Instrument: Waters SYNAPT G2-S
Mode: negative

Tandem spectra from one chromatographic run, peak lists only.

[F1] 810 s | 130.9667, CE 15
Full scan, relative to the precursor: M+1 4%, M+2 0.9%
#m/z (Th)	height
105.5837	100

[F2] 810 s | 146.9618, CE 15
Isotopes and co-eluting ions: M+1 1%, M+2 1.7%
#m/z (Th)	height
132.9076	100

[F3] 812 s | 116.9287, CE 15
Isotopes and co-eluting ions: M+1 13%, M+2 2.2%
#m/z (Th)	height
64.0126	12
90.0512	6
99.9262	100
100.9343	8
116.9291	30

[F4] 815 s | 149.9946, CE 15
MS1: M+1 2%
#m/z (Th)	height
64.2890	95
76.9688	100

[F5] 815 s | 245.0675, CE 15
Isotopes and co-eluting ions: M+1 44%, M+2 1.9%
#m/z (Th)	height
96.9602	72
99.9285	42
100.9259	35
116.9289	40
136.9328	29
136.9388	37
147.8915	28
156.8917	100
158.0607	31
166.8698	29
167.8654	34
172.8875	65
200.8848	69
200.9327	29

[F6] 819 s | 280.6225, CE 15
#m/z (Th)	height
79.9590	64
96.9601	93
147.9074	57
147.9288	50
149.8907	52
149.9079	58
159.8920	67
163.9179	50
170.8383	50
207.8625	100
219.1043	58
243.8344	77
265.8239	93
267.0785	53

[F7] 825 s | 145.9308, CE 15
#m/z (Th)	height
65.6974	92
105.3086	100
111.0459	73

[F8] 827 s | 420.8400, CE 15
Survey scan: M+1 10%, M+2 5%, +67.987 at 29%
#m/z (Th)	height
102.9490	28
128.8728	17
130.8889	34
146.9387	25
149.9079	20
150.9147	24
151.9205	19
151.9241	16
174.8761	21
174.8823	32
206.8506	100
218.8672	19
250.8369	23
262.8571	17

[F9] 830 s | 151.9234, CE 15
#m/z (Th)	height
148.9017	100

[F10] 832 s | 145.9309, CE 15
#m/z (Th)	height
124.3119	100

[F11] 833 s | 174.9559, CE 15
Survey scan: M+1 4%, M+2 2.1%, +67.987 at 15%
#m/z (Th)	height
51.8555	100

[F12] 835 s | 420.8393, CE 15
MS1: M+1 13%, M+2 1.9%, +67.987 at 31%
#m/z (Th)	height
102.9483	100
128.8743	44
130.8875	49
130.8935	42
146.9384	42
149.9084	43
150.9170	27
172.8631	39
174.8794	92
204.8562	66
206.8502	64
218.8655	27
262.8580	25
262.8639	25

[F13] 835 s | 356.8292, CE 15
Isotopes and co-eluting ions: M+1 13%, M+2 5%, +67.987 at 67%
#m/z (Th)	height
127.9577	9
148.8999	26
150.9162	11
166.9115	13
203.8235	9
204.8373	9
205.8466	9
206.8501	100
208.8488	12
222.8453	28
227.8884	19
229.8702	9
250.8380	36
278.8519	9

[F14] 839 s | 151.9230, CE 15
#m/z (Th)	height
132.1275	100

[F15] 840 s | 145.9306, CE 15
#m/z (Th)	height
72.9706	100
79.1543	86
89.1771	66
102.9855	79
127.2044	97
129.9995	59

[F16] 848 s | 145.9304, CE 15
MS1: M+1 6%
#m/z (Th)	height
132.6655	100
132.7972	71

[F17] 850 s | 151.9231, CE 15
#m/z (Th)	height
76.9685	100

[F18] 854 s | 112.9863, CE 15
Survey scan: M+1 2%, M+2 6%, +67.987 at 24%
#m/z (Th)	height
70.0146	100

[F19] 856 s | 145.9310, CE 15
#m/z (Th)	height
67.6002	100
82.6635	31
114.5192	74

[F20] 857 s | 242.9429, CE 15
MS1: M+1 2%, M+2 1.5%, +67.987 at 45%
#m/z (Th)	height
86.9782	29
102.9716	49
136.9337	35
138.0333	25
146.9580	100
148.0532	32
151.8966	27
165.9026	44
197.9031	48
208.8653	56
209.0982	49
209.8734	46
227.8657	41

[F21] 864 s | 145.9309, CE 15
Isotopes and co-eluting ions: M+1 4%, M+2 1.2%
#m/z (Th)	height
64.2068	54
120.1203	100

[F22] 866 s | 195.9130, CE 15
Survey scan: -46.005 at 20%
#m/z (Th)	height
100.5897	100

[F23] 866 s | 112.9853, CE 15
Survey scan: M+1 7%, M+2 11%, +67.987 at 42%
#m/z (Th)	height
99.9257	100

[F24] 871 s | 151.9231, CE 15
#m/z (Th)	height
96.9606	100

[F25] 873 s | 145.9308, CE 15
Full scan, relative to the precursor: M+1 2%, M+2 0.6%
#m/z (Th)	height
118.9668	100

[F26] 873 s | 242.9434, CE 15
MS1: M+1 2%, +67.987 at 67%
#m/z (Th)	height
78.9574	96
89.9409	78
130.9661	65
131.9707	65
134.0656	100
146.9571	96
147.8911	78
147.8967	92
151.8981	96
152.9062	70
155.8630	70
207.8614	78

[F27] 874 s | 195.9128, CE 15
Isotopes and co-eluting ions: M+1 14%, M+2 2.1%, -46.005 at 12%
#m/z (Th)	height
87.6530	100

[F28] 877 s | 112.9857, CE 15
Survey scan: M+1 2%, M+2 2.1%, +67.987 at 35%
#m/z (Th)	height
95.5640	100

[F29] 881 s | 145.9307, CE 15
#m/z (Th)	height
55.3363	100

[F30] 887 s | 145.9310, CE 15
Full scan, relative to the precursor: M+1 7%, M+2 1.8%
#m/z (Th)	height
69.3329	67
73.5735	66
102.3950	100

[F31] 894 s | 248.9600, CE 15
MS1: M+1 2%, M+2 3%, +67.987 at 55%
#m/z (Th)	height
136.9220	38
137.0973	76
163.0381	100
167.1725	41
168.1160	43
180.9150	94

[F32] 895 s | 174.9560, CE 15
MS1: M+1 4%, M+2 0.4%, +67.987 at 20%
#m/z (Th)	height
56.9381	22
86.9766	42
102.9720	35
141.1262	100
146.9598	35

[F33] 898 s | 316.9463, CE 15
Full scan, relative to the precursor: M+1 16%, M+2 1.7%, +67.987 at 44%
#m/z (Th)	height
95.0563	49
136.9233	32
209.8675	47
209.8754	68
210.8791	74
226.8786	64
227.8820	100
228.8903	100
229.0948	40
265.8300	87
274.8184	32
277.2173	43
315.3333	40
